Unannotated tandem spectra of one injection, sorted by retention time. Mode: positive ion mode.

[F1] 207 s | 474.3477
# m/z Relative
121.100 36
131.083 69
140.106 35
145.100 40
147.116 56
149.095 168
159.117 45
161.131 277
162.132 59
163.111 124
255.210 288
256.213 60
273.220 976
274.223 196
357.278 30
385.309 276
386.313 86
396.324 171
397.323 65
414.335 999
415.339 303
416.345 40
456.345 130
457.351 32

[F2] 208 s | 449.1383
# m/z Relative
86.056 121
107.083 38
109.064 42
109.099 47
119.085 37
131.078 34
145.099 46
147.076 31
147.118 31
157.095 35
159.111 57
161.132 66
213.161 80
215.145 32
225.166 41
239.177 34
250.161 30
251.184 37
255.212 52
258.032 162
260.030 61
271.198 44
286.025 999
287.031 145
287.198 44
288.022 344
318.049 174
319.056 68
320.051 64
337.024 34
346.084 40
364.090 37
372.294 34
397.311 70
431.308 32
449.140 35

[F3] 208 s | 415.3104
# m/z Relative
107.085 64
109.098 45
114.088 40
119.084 54
121.098 32
124.112 64
126.125 59
131.085 51
135.116 46
145.100 67
147.115 148
149.092 35
149.132 50
151.110 34
159.116 133
161.132 844
162.136 92
163.110 62
171.114 44
173.131 111
183.115 33
199.146 60
201.162 43
211.147 37
227.179 33
253.194 70
255.210 617
256.213 123
269.190 35
271.205 37
273.221 999
274.224 194
379.299 30
398.341 809
399.342 196

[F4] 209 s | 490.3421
# m/z Relative
121.063 49
147.115 46
161.095 54
161.131 87
165.090 53
178.122 55
255.210 341
256.213 69
273.221 469
274.224 92
383.294 300
384.297 73
401.305 37
412.321 325
413.323 96
430.331 999
431.334 292
432.338 39
472.341 155
473.346 43

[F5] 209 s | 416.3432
# m/z Relative
107.084 50
114.090 72
121.099 33
124.111 55
126.126 101
133.100 51
135.117 48
145.100 63
147.116 155
149.131 31
159.116 115
161.132 970
162.135 118
163.111 49
173.132 68
199.148 50
213.163 34
215.179 36
255.210 728
256.212 149
273.221 999
274.224 206
398.341 922
399.345 279
400.345 36

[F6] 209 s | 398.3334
# m/z Relative
98.095 999

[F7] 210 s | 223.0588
# m/z Relative
91.039 59
118.944 47
121.062 46
144.078 46
151.022 109
155.018 78
162.971 62
169.033 326
189.020 51
189.988 49
191.002 758
191.972 74
192.004 106
193.001 97
196.972 67
198.951 50
198.991 110
207.031 657
208.033 288
209.012 999
210.011 226
211.006 119
213.005 54
214.987 65

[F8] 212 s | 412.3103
# m/z Relative
93.067 105
95.084 98
109.098 81
118.086 101
124.114 198
125.118 93
126.126 176
133.063 98
135.117 198
147.077 95
147.114 157
149.131 492
150.137 134
155.088 122
159.078 210
159.115 89
161.095 98
161.133 524
173.124 86
175.112 119
185.129 111
189.128 108
201.120 86
211.151 109
214.137 92
223.090 117
227.180 110
255.204 182
269.189 999
273.221 281
278.226 109
288.024 236
394.307 871
395.315 210
396.318 139
398.349 110

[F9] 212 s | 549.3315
# m/z Relative
126.090 56
180.103 49
187.121 73
227.153 51
245.164 127
257.166 245
258.169 73
285.160 197
286.169 46
299.175 264
300.183 806
301.184 171
303.170 30
364.237 80
394.216 47
422.236 40
423.251 35
424.256 999
425.214 36
425.264 395
426.275 58
511.348 40
547.360 117

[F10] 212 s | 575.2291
# m/z Relative
81.030 81
121.098 69
147.045 60
147.117 84
161.131 61
165.018 60
166.086 67
167.076 82
173.101 62
180.098 82
185.099 69
188.150 62
199.106 64
215.140 64
255.215 69
274.124 97
283.064 115
284.097 68
285.078 61
301.171 86
304.107 120
329.089 180
330.097 999
331.103 250
343.131 70
345.180 77
448.131 75
449.144 94
450.152 881
451.159 330
452.201 90
545.314 71
573.037 94
573.222 80
573.287 83
573.446 62

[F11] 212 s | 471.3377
# m/z Relative
107.085 80
119.084 78
121.099 86
131.084 81
133.099 79
135.115 114
140.107 50
145.101 100
147.117 98
149.096 147
151.112 48
161.131 339
163.112 84
173.129 119
175.148 107
177.165 60
185.133 61
187.144 103
189.163 164
199.147 57
201.163 198
203.179 74
205.122 48
205.157 229
217.158 47
219.174 73
227.176 77
229.160 51
255.207 263
273.220 999
357.273 51
385.311 184
396.322 136
397.306 77
414.336 666
456.344 87

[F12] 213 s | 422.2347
# m/z Relative
108.079 61
130.064 999
131.067 94
150.091 49
168.102 380
169.104 44
180.100 328
181.103 43
286.024 119
288.020 37
293.184 47
295.143 43

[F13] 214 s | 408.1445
# m/z Relative
206.082 51
207.090 37
235.085 34
263.081 999
264.084 159
281.092 247
282.096 63
291.077 58
309.088 164

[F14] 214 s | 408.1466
# m/z Relative
206.084 81
207.092 33
235.083 40
263.081 999
264.083 186
281.091 255
282.093 37
291.078 59
309.086 153

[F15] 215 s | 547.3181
# m/z Relative
255.148 340
256.151 60
422.243 999
423.246 284
424.250 37

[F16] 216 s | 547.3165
# m/z Relative
255.148 409
256.152 66
422.243 999
423.246 273
424.251 39

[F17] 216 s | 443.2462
# m/z Relative
83.027 213
121.101 255
123.086 274
131.086 478
133.101 322
137.070 999
137.094 324
138.057 226
139.104 234
144.099 218
145.100 282
147.118 247
149.095 412
152.077 229
159.114 253
167.093 237
172.055 386
177.090 335
177.128 205
181.106 215
183.112 298
189.085 253
195.113 237
197.079 284
202.106 295
253.191 229
270.113 627
274.228 218
275.185 218
286.104 364
288.124 210
319.186 489
345.651 242
408.221 303
411.208 263
441.220 332

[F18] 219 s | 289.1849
# m/z Relative
133.091 58
137.086 39
154.084 57
155.067 40
159.092 44
186.125 53
187.121 45
188.106 67
199.085 395
200.090 137
213.102 520
214.108 219
215.108 48
215.149 138
227.116 115
228.095 97
228.124 589
228.196 49
229.131 290
230.149 49
231.151 96
232.150 60
240.135 50
241.132 64
242.139 156
243.149 894
244.151 181
245.108 44
245.157 51
257.163 335
258.171 999
259.142 245
259.175 218
260.146 76
274.166 101
275.170 48

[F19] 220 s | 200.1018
# m/z Relative
81.037 30
91.053 33
106.064 232
107.068 183
108.042 203
109.050 999
110.054 75
128.059 39
155.071 36
165.070 52
167.067 46
185.083 80
200.105 163

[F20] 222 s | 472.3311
# m/z Relative
119.087 32
121.098 44
123.082 33
124.110 39
131.084 85
149.097 213
149.130 35
157.101 43
161.133 233
162.130 32
163.111 86
173.130 39
191.138 41
201.161 45
253.196 49
271.205 999
272.209 228
273.221 30
383.293 240
384.296 55
394.311 213
395.293 35
412.322 735
413.325 190
454.326 86
455.334 33

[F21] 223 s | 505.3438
# m/z Relative
241.168 82
255.185 999
256.191 870
257.196 190
258.202 30
380.270 148
381.272 191
382.282 58
503.337 63

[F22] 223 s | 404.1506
# m/z Relative
93.069 45
95.085 53
97.014 42
119.049 76
123.118 59
135.111 43
144.087 56
145.099 53
152.080 44
153.052 47
170.061 48
175.145 85
183.116 54
185.133 46
192.964 46
199.150 42
205.084 58
213.162 60
214.115 43
215.174 60
256.213 48
259.086 999
260.094 164
271.216 42
277.094 813
287.081 127
305.090 286
337.199 66
339.218 56
401.359 154
402.362 76

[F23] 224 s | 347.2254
# m/z Relative
123.054 55
130.062 149
132.079 85
136.060 87
144.074 48
145.050 67
146.059 98
147.052 92
149.069 569
150.073 46
158.058 177
159.067 123
161.069 123
174.056 73
175.086 999
176.089 132
189.102 50
192.063 296
203.079 44
208.082 49
209.092 109
217.128 42
218.080 416
219.080 152
221.091 597
222.097 78
230.188 80
244.204 123
258.186 42
270.185 123
274.205 50
287.212 304
288.211 74
304.224 65
329.224 65
330.204 167

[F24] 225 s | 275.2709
# m/z Relative
88.075 167
102.089 249
105.071 87
106.086 314
107.084 53
113.059 42
137.059 224
143.155 48
148.115 42
149.128 47
174.099 49
197.048 58
199.124 43
201.925 65
202.051 46
212.238 84
213.241 79
230.248 236
233.137 83
239.259 42
243.071 40
256.262 999
257.166 43
257.267 199
258.269 45

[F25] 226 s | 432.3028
# m/z Relative
93.065 79
109.102 138
133.098 118
135.081 121
135.114 81
145.100 187
147.117 158
149.131 118
159.116 160
161.133 315
162.133 124
171.115 81
173.129 162
177.126 89
181.122 89
182.154 83
187.146 85
189.124 99
189.167 154
199.145 186
201.161 287
211.146 109
215.181 150
225.160 121
239.177 81
254.204 81
255.212 242
264.157 101
273.222 153
274.228 96
321.255 229
339.271 251
412.363 283
413.357 150
414.303 150
430.366 999

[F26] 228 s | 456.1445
# m/z Relative
199.144 30
206.086 67
263.080 999
264.085 143
281.091 273
282.096 42
291.081 67
309.085 166
400.333 36

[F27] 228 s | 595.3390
# m/z Relative
126.091 36
166.086 33
180.101 999
181.103 137
301.150 32
303.169 137
304.171 43
345.174 38
470.267 54

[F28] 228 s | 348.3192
# m/z Relative
91.052 329
115.050 45
130.066 121
149.075 73
172.052 47
175.083 191
180.094 53
185.058 44
185.076 51
187.119 45
199.146 64
218.082 77
219.076 65
227.902 47
238.245 62
256.229 57
256.264 917
257.263 231
270.180 46
286.197 68
287.209 86
291.185 49
346.225 44
348.324 999

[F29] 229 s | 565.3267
# m/z Relative
105.071 66
122.095 269
136.076 81
136.114 67
148.075 88
149.079 96
150.089 155
151.072 76
166.084 67
180.101 500
181.107 63
216.138 58
217.169 56
224.179 55
243.088 55
245.166 82
246.170 72
247.179 131
249.178 70
271.202 55
273.160 412
275.174 285
281.109 66
291.170 999
292.170 239
293.183 106
315.182 76
362.220 69
380.226 70
394.242 77
409.163 65
420.231 74
421.229 62
422.236 87
440.261 141
563.359 96

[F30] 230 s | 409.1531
# m/z Relative
99.032 201
105.066 290
110.072 322
121.100 191
134.061 186
136.072 334
172.114 227
185.127 295
190.120 198
199.151 210
202.161 189
203.053 189
255.211 225
289.102 999
290.104 264
337.199 295
339.217 472
371.087 227
407.157 218

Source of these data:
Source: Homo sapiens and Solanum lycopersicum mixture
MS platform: maXis
Study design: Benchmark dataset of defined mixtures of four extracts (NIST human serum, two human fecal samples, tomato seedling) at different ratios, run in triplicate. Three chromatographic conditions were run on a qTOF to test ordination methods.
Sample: material: mixture of human serum (NIST SRM 1950), human fecal extracts and tomato seedling extract; serum percent: 0; extract: 70/30 methanol/water, SPE Oasis HLB
Study: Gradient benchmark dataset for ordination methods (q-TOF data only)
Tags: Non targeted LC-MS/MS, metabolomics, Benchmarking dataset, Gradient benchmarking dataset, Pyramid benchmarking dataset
